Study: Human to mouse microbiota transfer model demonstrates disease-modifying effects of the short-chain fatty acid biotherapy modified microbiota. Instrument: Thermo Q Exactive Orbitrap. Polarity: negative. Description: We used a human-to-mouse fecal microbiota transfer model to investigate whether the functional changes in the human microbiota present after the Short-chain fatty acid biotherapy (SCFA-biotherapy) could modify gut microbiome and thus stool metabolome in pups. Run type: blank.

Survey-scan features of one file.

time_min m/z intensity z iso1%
27.24 147.0306 5.7e4 - -
27.24 297.9169 4.6e4 - -
27.26 309.1218 9.1e4 - -
27.26 295.2273 6.2e4 - -
27.26 139.0071 3.9e4 - -
27.28 122.0245 1.3e5 - -
27.28 286.2146 7.6e4 - -
27.28 199.1337 6.8e4 - -
27.28 496.3018 6.7e4 - -
27.28 135.0672 6.5e4 - -
27.28 305.0870 6.0e4 - -
27.28 134.0721 5.2e4 - -
27.28 193.0504 5.0e4 - -
27.28 391.2956 4.8e4 - -
27.28 324.2021 4.7e4 - -
27.29 138.0558 9.4e4 - -
27.29 141.0919 7.2e4 - -
27.29 190.0730 6.0e4 - -
27.29 238.1086 5.9e4 - -
27.29 119.0350 5.3e4 - -
27.31 187.0620 1.4e5 - -
27.31 133.0516 1.2e5 - -
27.31 160.0513 1.0e5 - -
27.31 201.0776 6.9e4 - -
27.31 624.5170 5.9e4 - -
27.31 144.0564 5.7e4 - -
27.31 178.0987 5.6e4 - -
27.32 298.9133 1.4e5 - -
27.32 159.0670 1.4e5 - -
27.32 177.0779 1.3e5 - -
27.32 125.0242 1.3e5 - -
27.32 138.9874 1.0e5 - -
27.32 158.0460 6.2e4 - -
27.32 138.9413 5.1e4 - -
27.32 165.0778 4.5e4 - -
27.34 157.0510 1.2e5 - -
27.34 138.9702 1.1e5 - -
27.34 376.9914 9.7e4 - -
27.34 320.8956 9.0e4 - -
27.34 239.1397 8.8e4 - -
27.34 186.0779 8.2e4 - -
27.34 199.9539 7.7e4 - -
27.34 168.0571 6.2e4 - -
27.35 101.0605 1.4e5 - -
27.35 246.0200 1.1e5 - -
27.35 194.8554 1.0e5 - -
27.35 220.9360 1.0e5 - -
27.35 215.7811 9.1e4 - -
27.35 164.0827 7.5e4 - -
27.35 173.0824 5.7e4 - -
27.35 234.1582 5.6e4 - -
27.37 249.1494 9.3e4 - -
27.37 196.8527 8.0e4 - -
27.38 87.0449 1.4e5 - -
27.38 143.0710 1.3e5 - -
27.38 139.0397 5.8e4 - -
27.40 91.0399 1.3e5 - -
27.40 308.0029 8.1e4 - -
27.40 216.0886 5.7e4 - -
27.41 355.1872 1.3e5 - -
27.41 170.1183 1.3e5 - -
27.41 496.3280 1.1e5 - -
27.41 136.8626 8.6e4 - -
27.41 164.0351 6.6e4 - -
27.43 391.2958 1.2e5 - -
27.43 494.8675 9.8e4 - -
27.43 251.1648 9.6e4 - -
27.43 497.3330 9.0e4 - -
27.43 271.1661 8.8e4 - -
27.43 182.0092 7.5e4 - -
27.44 307.5053 1.4e5 - -
27.44 152.0714 1.2e5 - -
27.44 251.1480 1.2e5 - -
27.44 127.0761 1.1e5 - -
27.44 88.0402 6.5e4 - -
27.46 213.1604 1.3e5 - -
27.46 517.3327 1.0e5 - -
27.46 738.5103 1.0e5 - -
27.48 209.1544 1.4e5 - -
27.48 488.8758 1.3e5 - -
27.48 223.1337 1.2e5 - -
27.48 198.1859 1.2e5 - -
27.48 227.1892 1.2e5 - -
27.48 965.6624 1.0e5 - -
27.48 298.1894 7.8e4 - -
27.48 92.0656 7.2e4 - -
27.49 224.0044 1.3e5 - -
27.49 241.1918 8.2e4 - -
27.49 247.1529 6.8e4 - -
27.51 212.0749 1.2e5 - -
27.51 162.6630 1.0e5 - -
27.51 346.9816 1.0e5 - -
27.51 141.0190 9.6e4 - -
27.51 251.1766 7.7e4 - -
27.52 120.9720 1.4e5 - -
27.52 153.0374 1.1e5 - -
27.52 155.1075 1.0e5 - -
27.52 290.1757 9.0e4 - -
27.54 301.2379 8.1e4 - -
27.54 139.9753 6.0e4 - -
27.55 225.1837 1.1e5 - -
27.55 140.0714 1.0e5 - -
27.55 397.2248 9.4e4 - -
27.55 152.0111 7.5e4 - -
27.55 199.9540 7.1e4 - -
27.57 206.1544 1.4e5 - -
27.57 229.2073 1.4e5 - -
27.57 339.1992 1.2e5 - -
27.57 135.0448 1.1e5 - -
27.57 165.0553 8.8e4 - -
27.57 113.0353 7.5e4 - -
27.57 182.0093 7.4e4 - -
27.58 250.9926 1.3e5 - -
27.58 213.1857 1.3e5 - -
27.58 376.9923 1.1e5 - -
27.58 178.0870 9.8e4 - -
27.60 99.0198 9.1e4 - -
27.60 277.1439 8.5e4 - -
27.60 136.0401 6.0e4 - -
27.61 187.9925 1.3e5 - -
27.61 513.8301 8.7e4 - -
27.61 160.9110 6.3e4 - -
27.61 118.0087 4.6e4 - -
27.63 171.0665 1.0e5 - -
27.63 845.4574 9.4e4 - -
27.63 122.0358 7.5e4 - -
27.63 246.0198 6.7e4 - -
27.63 165.0191 6.4e4 - -
27.64 700.4804 1.3e5 - -
27.64 255.2050 1.3e5 - -
27.64 454.3365 1.0e5 - -
27.66 232.0434 1.1e5 - -
27.66 194.0818 9.1e4 - -
27.69 283.2518 1.3e5 - -
27.69 223.1811 1.2e5 - -
27.69 266.1508 1.2e5 - -
27.69 451.2632 1.1e5 - -
27.69 716.4723 7.4e4 - -
27.71 199.1337 6.4e4 - -
27.72 225.1242 7.0e4 - -
27.74 142.0507 1.0e5 - -
27.74 255.1881 9.5e4 - -
27.74 255.2106 7.6e4 - -
27.74 95.9853 5.4e4 - -
27.75 579.2753 7.2e4 - -
27.75 243.1963 5.2e4 - -
27.78 164.0350 8.3e4 - -
27.78 164.8995 7.9e4 - -
27.78 491.3072 7.6e4 - -
27.78 210.1491 5.6e4 - -
27.78 481.3308 5.4e4 - -
27.78 119.0348 4.3e4 - -
27.78 154.0508 3.8e4 - -
27.80 159.1023 5.7e4 - -
27.80 249.1494 5.5e4 - -
27.80 361.2126 4.9e4 - -
27.81 129.0191 4.5e4 - -
27.83 193.0503 8.0e4 - -
27.83 417.9746 6.8e4 - -
27.83 220.9359 5.5e4 - -
27.84 255.2773 6.7e4 - -
27.84 182.0095 5.0e4 - -
27.84 149.0604 3.8e4 - -
27.87 220.1785 5.0e4 - -
27.87 139.0069 4.4e4 - -
27.87 111.0085 3.3e4 - -
27.89 163.1125 7.4e4 - -
27.89 164.0715 5.0e4 - -
27.89 297.1526 4.9e4 - -
27.89 272.0183 4.4e4 - -
27.89 134.0468 3.6e4 - -
27.90 309.1220 5.9e4 - -
27.90 158.9342 5.4e4 - -
27.92 289.1596 4.8e4 - -
27.92 123.0449 3.9e4 - -
27.94 150.0670 4.3e4 - -
27.95 154.9421 5.7e4 - -
27.95 517.2730 5.5e4 - -
27.95 155.0824 5.2e4 - -
27.95 159.0664 5.1e4 - -
27.95 110.0357 4.6e4 - -
27.95 92.0252 3.9e4 - -
27.97 434.8424 5.0e4 - -
27.97 145.9835 4.1e4 - -
27.98 118.9417 9.6e4 - -
27.98 134.9608 4.1e4 - -
28.00 262.9068 1.0e5 - -
28.00 102.9896 3.8e4 - -
28.01 182.9309 6.8e4 - -
28.01 120.0452 5.0e4 - -
28.01 356.9038 4.5e4 - -
28.01 129.0190 4.3e4 - -
28.01 500.8155 3.9e4 - -
28.03 164.8995 4.7e4 - -
28.04 328.8786 1.2e5 - -
28.04 187.0976 3.8e4 - -
28.04 144.9810 3.7e4 - -
28.06 451.2639 5.9e4 - -
28.06 111.0198 5.7e4 - -
28.06 124.0013 4.5e4 - -
28.07 394.8504 8.0e4 - -
28.07 134.0359 6.8e4 - -
28.07 170.1184 6.7e4 - -
28.07 148.0515 5.9e4 - -
28.09 120.0565 6.7e4 - -
28.09 272.0184 3.5e4 - -
28.11 283.2473 6.2e4 - -
28.11 95.9854 6.0e4 - -
28.11 185.9630 3.5e4 - -
28.12 136.0513 7.2e4 - -
28.12 111.0562 6.3e4 - -
28.12 92.0251 5.0e4 - -
28.12 100.0402 4.8e4 - -
28.12 167.0346 4.7e4 - -
28.12 136.8624 4.4e4 - -
28.12 136.0401 4.2e4 - -
28.14 182.0091 6.5e4 - -
28.14 506.8309 6.5e4 - -
28.14 255.2770 5.3e4 - -
28.14 286.0781 4.3e4 - -
28.14 274.1810 3.4e4 - -
28.15 163.0509 1.1e5 - -
28.15 140.9189 5.4e4 - -
28.15 88.0401 5.1e4 - -
28.17 246.9295 5.5e4 - -
28.17 164.0714 4.6e4 - -
28.17 144.9704 3.8e4 - -
28.18 517.2737 6.3e4 - -
28.18 145.9705 4.5e4 - -
28.20 382.2060 6.7e4 - -
28.20 273.9164 6.6e4 - -
28.20 94.9835 6.0e4 - -
28.20 929.4388 4.2e4 - -
28.21 184.0612 7.4e4 - -
28.21 784.4609 6.6e4 - -
28.21 141.0918 5.9e4 - -
28.21 225.1839 4.7e4 - -
28.23 517.3317 8.8e4 - -
28.23 277.1442 7.5e4 - -
28.24 230.1546 1.3e5 - -
28.24 225.7956 4.2e4 - -
28.24 88.0402 4.2e4 - -
28.24 287.1610 3.7e4 - -
28.26 309.1217 7.3e4 - -
28.26 166.9834 6.1e4 - -
28.26 100.9804 3.6e4 - -
28.28 397.2252 6.5e4 - -
28.28 136.8626 6.1e4 - -
28.28 481.3304 5.1e4 - -
28.28 145.9836 4.8e4 - -
28.29 223.7979 9.2e4 - -
28.29 203.8687 8.7e4 - -
28.29 207.1495 6.8e4 - -
28.29 294.1343 6.2e4 - -
28.29 145.0508 5.0e4 - -
28.29 140.9190 4.8e4 - -
28.29 164.8996 4.0e4 - -
28.31 205.8667 7.4e4 - -
28.31 85.9994 5.1e4 - -
28.32 496.3034 1.1e5 - -
28.32 180.9579 8.0e4 - -
28.34 251.1480 6.8e4 - -
28.34 146.0244 5.6e4 - -
28.35 93.0343 1.4e5 - -
28.35 743.5025 5.2e4 - -
28.35 130.9309 4.9e4 - -
28.35 87.8564 3.7e4 - -
28.37 227.1926 8.7e4 - -
28.37 222.0769 5.4e4 - -
28.37 356.9035 4.5e4 - -
28.37 759.4185 4.1e4 - -
28.37 166.0438 3.7e4 - -
28.38 512.3439 1.2e5 - -
28.38 271.0610 6.5e4 - -
28.38 823.4773 5.3e4 - -
28.38 739.5494 4.8e4 - -
28.38 120.0454 3.8e4 - -
28.40 277.1811 8.4e4 - -
28.40 966.6643 7.7e4 - -
28.40 97.0405 6.1e4 - -
28.40 165.0189 4.9e4 - -
28.40 100.0013 4.7e4 - -
28.40 199.1606 3.6e4 - -
28.41 107.0361 1.1e5 - -
28.41 297.1527 8.0e4 - -
28.41 160.0765 7.2e4 - -
28.41 171.0663 6.2e4 - -
28.41 132.0563 6.2e4 - -
28.41 238.1277 6.2e4 - -
28.41 164.8996 5.8e4 - -
28.41 136.0513 5.7e4 - -
28.41 159.0845 3.8e4 - -
28.43 783.4580 1.2e5 - -
28.43 557.2916 8.7e4 - -
28.43 221.8003 5.3e4 - -
28.45 120.0565 7.7e4 - -
28.45 903.6629 6.1e4 - -
28.45 721.4580 5.8e4 - -
28.45 92.0253 4.6e4 - -
28.45 199.1336 3.8e4 - -
28.46 286.1769 4.9e4 - -
28.46 116.9298 4.7e4 - -
28.46 96.9881 3.9e4 - -
28.48 680.5044 9.0e4 - -
28.48 394.8508 7.3e4 - -
28.48 805.4390 7.3e4 - -
28.48 243.1962 7.3e4 - -
28.48 207.1498 5.5e4 - -
28.49 107.9339 6.0e4 - -
28.51 454.3362 6.7e4 - -
28.51 145.9835 6.1e4 - -
28.51 118.0409 4.7e4 - -
28.51 163.0618 4.4e4 - -
28.52 495.2913 1.4e5 - -
28.52 738.5108 6.2e4 - -
28.52 133.0656 5.9e4 - -
28.52 163.1125 5.3e4 - -
28.54 144.9810 3.5e4 - -
28.55 716.4711 6.1e4 - -
28.55 246.0198 6.0e4 - -
28.55 846.4569 5.8e4 - -
28.55 214.3364 4.4e4 - -
28.55 246.1494 4.3e4 - -
28.57 267.0252 1.4e5 - -
28.57 294.1344 6.7e4 - -
28.57 308.0028 6.4e4 - -
28.57 382.2060 5.9e4 - -
28.57 309.1218 5.5e4 - -
28.57 298.2467 4.9e4 - -
28.58 166.9834 4.3e4 - -
28.58 158.9114 3.3e4 - -
28.60 225.1518 7.6e4 - -
28.61 216.8301 9.3e4 - -
28.61 136.8626 5.5e4 - -
28.61 124.0013 4.5e4 - -
28.63 185.1543 7.8e4 - -
28.63 743.5009 4.9e4 - -
28.63 114.0194 3.6e4 - -
28.63 207.1385 3.6e4 - -
28.63 246.8976 3.5e4 - -
28.65 276.1964 6.4e4 - -
28.65 252.9300 4.4e4 - -
28.65 170.9965 4.3e4 - -
28.65 619.2922 3.9e4 - -
28.66 339.1989 5.8e4 - -
28.66 289.1595 5.7e4 - -
28.66 759.4188 5.4e4 - -
28.66 248.0794 4.7e4 - -
28.66 111.0086 3.6e4 - -
28.68 146.0246 4.4e4 - -
28.68 162.0559 3.4e4 - -
28.68 139.0509 3.4e4 - -
28.71 92.0252 1.1e5 - -
28.71 147.0671 5.4e4 - -
28.71 249.1493 5.0e4 - -
28.71 149.9956 4.7e4 - -
28.71 105.0456 4.6e4 - -
28.71 140.0714 4.2e4 - -
28.72 123.9885 9.5e4 - -
28.72 163.0510 4.1e4 - -
28.74 163.0621 1.2e5 - -
28.74 107.0442 7.0e4 - -
28.74 133.0516 6.9e4 - -
28.74 121.0517 6.1e4 - -
28.74 107.0248 5.1e4 - -
28.74 177.0778 4.0e4 - -
28.74 444.1990 3.5e4 - -
28.75 170.1183 4.8e4 - -
28.75 114.9402 4.6e4 - -
28.75 127.9480 4.5e4 - -
28.75 246.0199 4.5e4 - -
28.75 266.1508 4.1e4 - -
28.75 127.0398 4.1e4 - -
28.75 517.2735 4.0e4 - -
28.77 285.2704 6.3e4 - -
28.79 132.0565 1.2e5 - -
28.79 134.0358 1.1e5 - -
28.79 91.0300 1.1e5 - -
28.79 111.0561 9.9e4 - -
28.79 148.0514 8.3e4 - -
28.79 138.0670 7.8e4 - -
28.79 150.0670 6.7e4 - -
28.79 110.0357 6.4e4 - -
28.79 130.0408 6.3e4 - -
28.79 149.0465 5.3e4 - -
28.79 95.0248 4.7e4 - -
28.79 382.2055 3.5e4 - -
28.79 716.4717 3.4e4 - -
28.82 115.9394 4.3e4 - -
28.83 139.0398 3.6e4 - -
28.83 276.1966 3.6e4 - -
28.85 167.9523 5.5e4 - -
28.86 273.0759 3.9e4 - -
28.86 355.1873 3.9e4 - -
28.96 221.8001 4.5e4 - -
29.01 291.9272 6.4e4 - -
29.01 251.0314 4.1e4 - -
29.02 228.9111 3.9e4 - -
29.06 169.9284 1.2e5 - -
29.06 247.9375 6.1e4 - -
